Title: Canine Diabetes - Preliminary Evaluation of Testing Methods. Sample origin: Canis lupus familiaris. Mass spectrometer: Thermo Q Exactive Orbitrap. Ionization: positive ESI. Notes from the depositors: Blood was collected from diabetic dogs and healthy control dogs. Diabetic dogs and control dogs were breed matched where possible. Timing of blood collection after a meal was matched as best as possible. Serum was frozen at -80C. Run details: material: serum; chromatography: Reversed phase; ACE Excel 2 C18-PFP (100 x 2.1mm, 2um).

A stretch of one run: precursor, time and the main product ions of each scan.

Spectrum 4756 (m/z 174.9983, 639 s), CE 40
MZ	Int.
56.965	13
84.960	21
88.022	100
122.009	10

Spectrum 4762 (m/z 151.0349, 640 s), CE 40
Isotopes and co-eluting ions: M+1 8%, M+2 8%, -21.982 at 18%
MZ	Int.
68.952	18
87.004	29
88.004	61
92.076	6
97.010	100
100.024	18
105.003	24
115.964	21
116.972	7
118.035	17
128.019	18
133.975	10
146.030	8

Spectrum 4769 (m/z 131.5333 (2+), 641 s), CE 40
MZ	Int.
76.515	13
85.520	13
87.004	27
88.004	54
88.023	8
89.002	14
97.010	100
98.007	26
99.512	23
106.015	14
108.517	11
115.964	16
116.972	7
133.974	16

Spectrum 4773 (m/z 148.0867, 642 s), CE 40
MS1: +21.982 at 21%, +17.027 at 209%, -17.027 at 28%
MZ	Int.
64.928	100
97.007	16
123.964	93
124.015	27
131.883	13
148.087	19

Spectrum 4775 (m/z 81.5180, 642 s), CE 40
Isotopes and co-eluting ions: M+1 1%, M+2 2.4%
MZ	Int.
54.034	93
56.965	100
58.938	22
68.032	20

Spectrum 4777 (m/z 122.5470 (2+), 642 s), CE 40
MZ	Int.
56.965	79
58.505	10
67.510	35
70.013	7
76.515	38
79.018	78
79.520	4
85.520	5
88.023	100
88.525	4
90.526	5
97.029	9
99.531	6

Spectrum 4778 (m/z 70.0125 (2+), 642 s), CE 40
MZ	Int.
102.333	100
132.703	100

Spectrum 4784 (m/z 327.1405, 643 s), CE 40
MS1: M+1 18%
MZ	Int.
52.343	75
86.630	82
86.658	87
90.945	75
108.707	70
114.951	100
254.206	94

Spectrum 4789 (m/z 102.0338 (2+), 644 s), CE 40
MZ	Int.
53.168	2
56.965	100
58.505	12
59.061	12
60.045	57
61.040	12
62.691	2
67.510	39
76.515	45
79.018	25
85.520	10
88.023	33
90.526	2
139.680	2

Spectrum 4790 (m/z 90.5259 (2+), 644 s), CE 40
MZ	Int.
53.667	23
56.965	100
60.490	24
67.510	33
70.854	21
76.515	41
88.359	21
92.381	22
122.012	20

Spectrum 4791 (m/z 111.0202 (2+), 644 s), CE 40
MZ	Int.
56.965	7
76.515	26
77.013	6
87.004	100
88.004	20
92.081	5
96.010	25
97.009	49
98.512	6
106.015	7
113.964	36
115.964	19
116.972	7
131.974	19

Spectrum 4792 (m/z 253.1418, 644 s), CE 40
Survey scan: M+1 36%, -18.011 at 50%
MZ	Int.
53.573	95
58.003	83
76.681	86
86.831	87
91.340	87
124.229	100
181.179	80
221.361	91
